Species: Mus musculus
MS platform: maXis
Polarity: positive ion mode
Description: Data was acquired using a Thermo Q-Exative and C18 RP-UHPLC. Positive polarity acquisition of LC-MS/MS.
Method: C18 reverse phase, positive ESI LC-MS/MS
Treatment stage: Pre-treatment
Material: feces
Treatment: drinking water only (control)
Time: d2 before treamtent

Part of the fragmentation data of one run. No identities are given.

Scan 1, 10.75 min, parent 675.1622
strong (>30%): 117.0951 175.1395 233.1862 313.2119 335.2237 342.2374 351.2365 351.7432 373.2529 375.2487 380.2674 393.2690 402.2734 409.2804 431.2961 431.7981 433.2910 438.3022 447.3131 460.3178 467.3218 488.3360 489.3375 491.3405 492.3414 496.3513 505.3505 518.3607 518.8606 547.3848 548.3823 554.3963 554.8881 563.4028 576.4105 672.8104

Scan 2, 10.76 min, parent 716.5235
strong (>30%): 716.5231
medium (5-30%): 667.8214 668.1583
weak (<5%): 157.1123 157.1300 175.1415 263.2025 380.2675 409.2865 409.7866 419.2827 424.2923 424.7973 433.2957 438.3114 448.3211 467.8401 477.3266 482.3429 487.3519 496.3532 505.3645 511.3569 525.3744 526.3689 535.3801 563.4009 593.4109 598.9195 621.4561 651.4551 667.4909 668.4894 668.8238 669.1686 679.5006

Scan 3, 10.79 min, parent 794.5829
strong (>30%): 794.5831
medium (5-30%): 745.8815 746.2138 746.5486
weak (<5%): 99.0865 176.1507 177.1289 273.2049 338.2209 361.2558 396.7609 403.7691 417.7822 432.3021 439.2950 454.3295 460.9185 505.3635 570.4110 665.4955 667.4882 667.8272 668.1567 668.4909 676.8881 694.4778 716.8736 723.5345 730.8656 731.2075 731.5309 732.2141 745.5474 746.9202 747.2198 791.9193

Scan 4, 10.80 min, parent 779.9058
strong (>30%): 779.9058
medium (5-30%): 667.4918 667.8349 668.1575 716.1962 730.8679 731.2020 731.5421 731.8730 732.1985
weak (<5%): 172.1202 388.2642 402.2820 417.3679 419.2916 453.3177 482.3381 504.8694 562.4089 598.4407 645.1901 668.5026 672.4834 682.5038 716.5288 716.8704 719.3886 729.4976 731.6505 732.5400 760.2194 760.5510 767.5698 773.8582 774.7820 776.2491

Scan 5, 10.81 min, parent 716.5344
strong (>30%): 716.5348
weak (<5%): 117.0951 313.2188 389.2780 395.2776 409.2966 419.2884 424.3007 424.7965 438.3155 447.3224 453.3238 453.8212 467.3404 467.8419 482.3502 496.3604 505.3689 511.3720 525.8835 569.4135 667.5009 667.8305 668.1655 668.4994 668.8340 679.5027 709.5245

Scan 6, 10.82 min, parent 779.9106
strong (>30%): 779.9103
medium (5-30%): 730.8815 731.2095 731.5429
weak (<5%): 89.0636 117.1004 133.0984 172.1173 175.1472 179.1290 402.2877 402.7814 431.3044 433.2926 461.3218 475.3377 482.3486 525.8745 526.3714 540.8785 548.3984 667.4967 667.8364 668.1641 668.4944 687.1956 716.2061 716.5381 716.8721 725.8702 731.8829 732.2054 732.8745 753.5443 760.5524 774.2609

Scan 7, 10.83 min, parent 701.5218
strong (>30%): 701.5232
weak (<5%): 108.0922 117.0986 137.1192 175.1427 186.1377 233.1914 317.2188 331.2354 344.2343 371.2665 373.2636 380.2726 402.2831 417.2890 431.3094 433.3089 437.8080 438.3274 460.3349 460.8163 467.3384 489.3524 489.8714 497.3623 525.8866 621.4634 665.4899 682.1793 682.5056 682.8323 699.5082 700.0109

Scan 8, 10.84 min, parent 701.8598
strong (>30%): 701.8586
weak (<5%): 117.1015 175.1465 233.1890 313.2200 351.2511 380.2661 389.2795 409.2954 433.3018 438.3120 438.8178 447.3224 460.3297 460.8318 489.3592 505.3713 506.3758 518.3736 554.4035 661.4865 679.5121 682.5051 699.2805 699.5157

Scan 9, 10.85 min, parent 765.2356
strong (>30%): 765.2366
medium (5-30%): 716.2038 716.5342 716.8667 717.2025 717.5341
weak (<5%): 133.0964 172.1217 233.1925 337.2370 344.2424 389.2697 409.2923 410.2868 431.3080 433.3113 439.3153 468.3336 468.8237 504.8725 507.3491 565.3920 592.4349 656.4753 667.5013 682.1689 694.0222 701.8578 702.1897 716.7505 716.9627 717.0499 717.8634 746.2219 761.2296 762.5745

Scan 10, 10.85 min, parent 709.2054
strong (>30%): 424.3061 467.3390 667.4943 667.8359
medium (5-30%): 117.0976 175.1448 233.1897 313.2207 351.2488 364.2618 389.2764 395.2781 409.2977 409.7991 419.2928 424.8010 425.3024 438.3185 438.8185 447.3242 453.3241 453.8237 482.3452 496.3616 505.3706 511.8774 525.3878 525.8889 535.3902 540.9067 554.4127 592.4072 668.1607 686.8470 707.5121 707.6332

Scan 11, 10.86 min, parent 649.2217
strong (>30%): 649.2227
medium (5-30%): 90.9859 144.1063 157.1358 165.1183 233.1883 275.2052 374.2544 402.1998 408.2587 409.2997 417.3020 447.3254 452.3069 510.3097 513.8592 518.8872 533.3806 548.2046 555.3775 583.4510 609.7961 628.4343 628.9677

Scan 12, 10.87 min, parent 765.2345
strong (>30%): 765.2371
medium (5-30%): 716.1995 716.5324 716.8675
weak (<5%): 313.2224 342.2385 380.2682 395.2815 395.7807 424.3029 438.3181 475.3373 482.3438 496.3868 497.3502 505.3695 526.8878 546.3857 563.4055 667.5010 667.8424 668.1492 701.8548 707.0181 716.6920 717.1975 717.5383 721.8524 760.3489 763.5657

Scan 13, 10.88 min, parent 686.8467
strong (>30%): 686.8447
medium (5-30%): 667.5005 667.8307 668.1678
weak (<5%): 108.0940 175.1456 233.1907 273.2029 380.2726 380.7700 389.2772 409.2995 409.7949 438.3310 447.3229 467.3390 496.3617 496.8737 505.3657 525.3845 554.4116 563.4119 621.4581 660.7034 668.4966 679.4985 683.1685 683.5033 683.8497

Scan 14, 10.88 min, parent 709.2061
strong (>30%): 117.0997 389.2756 394.7705 395.2786 402.2881 419.2813 438.3143 447.3209 453.3206 453.8218 467.3435 482.3443 489.8567 511.3665 540.3896 569.4115 627.4660 667.4969 667.8323 668.1674 686.1705 686.8456 687.1884 687.5067 687.8427 707.1879 707.5065
medium (5-30%): 186.1357 306.7169 328.2220 331.2280 344.2326 409.2913 409.7990 597.4354 669.4936

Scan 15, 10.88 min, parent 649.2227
strong (>30%): 649.2225
medium (5-30%): 99.0884 157.1310 175.1453 349.1988 389.2737 435.2789 436.9728 454.3159 511.8779 525.3859 548.3986 562.4034 563.4131 582.4365 598.4183 605.4246 607.4386 622.4628 629.4460 632.1872

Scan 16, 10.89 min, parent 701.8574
strong (>30%): 701.8577
weak (<5%): 117.0979 175.1452 179.1271 351.2491 371.2646 375.2593 380.2733 389.2749 402.2845 409.2933 431.3072 431.8145 433.3037 438.3141 447.3234 460.3280 467.3366 489.3501 491.3470 496.3631 518.3759 547.3925 554.4084 563.4109 607.4436 621.4611 665.4893

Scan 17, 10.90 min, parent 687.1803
strong (>30%): 687.1802
medium (5-30%): 667.4985
weak (<5%): 117.0998 186.1345 380.2721 389.2794 390.2854 409.2923 438.3161 438.8187 445.3041 447.3205 467.3386 467.8291 495.3430 496.3615 503.3457 505.3722 525.3907 525.8868 563.4150 621.4560 667.8345 668.1653 668.4989 679.5054 685.4914

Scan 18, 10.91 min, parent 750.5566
strong (>30%): 750.5582
medium (5-30%): 701.5205 701.8556 702.1920 702.5262
weak (<5%): 99.0875 117.0991 137.1145 172.1180 186.1273 331.2278 359.2346 366.2490 375.2677 380.2648 409.2920 417.2835 431.8012 433.2691 447.3155 453.3214 478.3254 496.3502 504.3526 504.8685 506.3727 533.8860 702.8747 703.2016 707.0067 724.5327 730.8643 731.2141 731.5441 747.5626

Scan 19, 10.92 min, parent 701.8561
strong (>30%): 701.8566
weak (<5%): 117.0979 175.1452 373.2607 375.2587 380.2698 389.2790 402.2822 409.2906 429.3124 431.3051 433.3013 438.3117 447.3218 460.3312 460.8264 467.8437 489.3493 491.3478 496.3662 496.8592 505.3683 518.3721 547.3945 665.4829 679.5051

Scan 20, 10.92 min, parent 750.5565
strong (>30%): 750.5572
medium (5-30%): 701.5195 701.8557 702.1873
weak (<5%): 175.1422 244.1899 351.2491 380.2624 388.2686 389.2762 405.2715 409.2922 418.2998 431.3055 438.3275 446.3145 447.3219 453.3200 461.3239 475.3329 482.8429 496.3632 505.3722 511.3724 518.3918 518.8795 591.4108 668.1672 690.5198 702.5247 702.8489 703.5527 707.5004 731.2046 737.5363

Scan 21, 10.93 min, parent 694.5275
strong (>30%): 115.0829 117.0984 175.1428 197.1288 233.1908 313.2177 331.2295 342.2384 351.2474 375.2602 380.2714 381.2711 389.2736 402.2843 402.7912 409.2925 409.7894 431.3085 431.8054 438.3177 438.8165 447.3232 460.3306 467.3386 467.8452 489.3510 489.8540 491.3516 496.3584 505.3649 518.3771 525.3810 596.4367 668.1634 692.1756 692.5008

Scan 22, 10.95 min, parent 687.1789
strong (>30%): 687.1780
weak (<5%): 117.0986 175.1432 313.2193 331.2298 351.2460 371.2596 380.2695 389.2755 409.2917 409.7907 438.3140 438.8147 447.3211 467.3344 496.3586 496.8594 505.3660 525.3839 554.4049 563.4090 621.4576 679.4995 685.4890

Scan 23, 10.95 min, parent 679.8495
strong (>30%): 117.0971 175.1432 233.1907 331.2294 342.2417 380.2713 380.7731 389.2767 409.2915 409.7903 410.2953 438.3137 447.3179 448.3236 467.3377 467.8387 496.3574 496.8629 505.3687 525.3810 554.4068 563.4078 583.4296 603.4372 641.4689
medium (5-30%): 157.1125 186.1371 313.2164 322.7283 439.3188 458.3378 468.3430 487.3515 495.3526 517.3882 584.4398

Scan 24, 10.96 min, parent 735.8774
strong (>30%): 735.8792
medium (5-30%): 686.8461 687.1756 687.5127 687.8447
weak (<5%): 79.0678 172.1171 314.2253 352.2497 389.2698 409.2862 424.2952 438.3082 453.3145 460.3291 467.3298 477.3324 482.3373 511.3575 533.3736 540.3853 563.4091 564.4006 569.8975 621.4391 679.4986 685.7468 688.1855 688.5126 697.2455 716.1898 716.5349 716.8723 717.2028 730.4787 733.7752

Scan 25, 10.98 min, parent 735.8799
strong (>30%): 735.8801
medium (5-30%): 686.8456 687.1794 687.5128 687.8497
weak (<5%): 233.1902 273.2123 337.2354 361.2419 386.7640 409.2920 423.2849 424.2951 424.7958 429.8154 439.3186 447.3193 453.3235 453.8199 467.3391 496.3589 496.8626 535.3822 563.4152 593.4304 621.4557 627.9611 651.4700 688.1838 696.7414 716.1907 716.8589 730.9866 731.2527 733.2731 733.5358

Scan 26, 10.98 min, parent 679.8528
strong (>30%): 117.0982 157.1119 175.1446 186.1327 313.2171 322.2246 342.2395 351.2458 371.2615 380.2703 380.7708 389.2778 409.2926 409.7939 438.3134 438.8177 447.3215 467.3352 467.8437 487.3521 496.3584 496.8587 505.3683 525.3862 525.8833 583.4294 621.4568
medium (5-30%): 331.2333 410.2955 429.3053 437.3096 448.3217 466.8240 468.3398 495.3541 563.4130

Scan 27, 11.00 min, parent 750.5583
strong (>30%): 750.5581
weak (<5%): 175.1442 359.2461 388.2684 389.2731 409.2995 417.2876 431.3097 438.3141 446.3122 447.3204 453.3237 461.2998 466.3430 475.3338 475.8344 491.3455 504.3571 505.3693 533.3798 545.3976 562.4086 583.4364 621.4551 686.8449 687.1785 701.5175 701.8558 702.1915 702.5321 748.1248

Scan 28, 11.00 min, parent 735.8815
strong (>30%): 735.8817
medium (5-30%): 686.8440 687.1804 687.5148
weak (<5%): 175.1456 273.2020 373.2537 380.2692 389.2762 395.2778 409.2937 419.2848 424.3007 424.7993 438.8168 447.3228 453.3206 467.3405 487.3578 496.3588 496.8622 505.3712 525.3801 569.4127 621.4554 687.8447 688.1746 709.5168 716.5258 733.0201 733.2701 733.5256

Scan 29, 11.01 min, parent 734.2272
strong (>30%): 686.8432 687.1771 687.5112 687.8463
medium (5-30%): 215.1522 233.1925 351.2449 361.2410 366.2613 395.7759 401.2795 438.3158 447.3214 453.3216 482.3463 482.8433 483.3526 511.3618 511.8679 621.4621 628.4375 679.5060 680.5087 688.1774 688.5085 730.8800 731.2021 731.5408

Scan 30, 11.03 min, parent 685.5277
strong (>30%): 117.0987 175.1456 186.1384 233.1907 313.2181 331.2308 351.2461 371.2614 380.2715 389.2786 409.2924 438.3149 438.8195 447.3218 467.3390 467.8424 496.3624 496.8657 505.3649 525.3835 554.4069 563.4142 621.4589 679.4994 680.5071
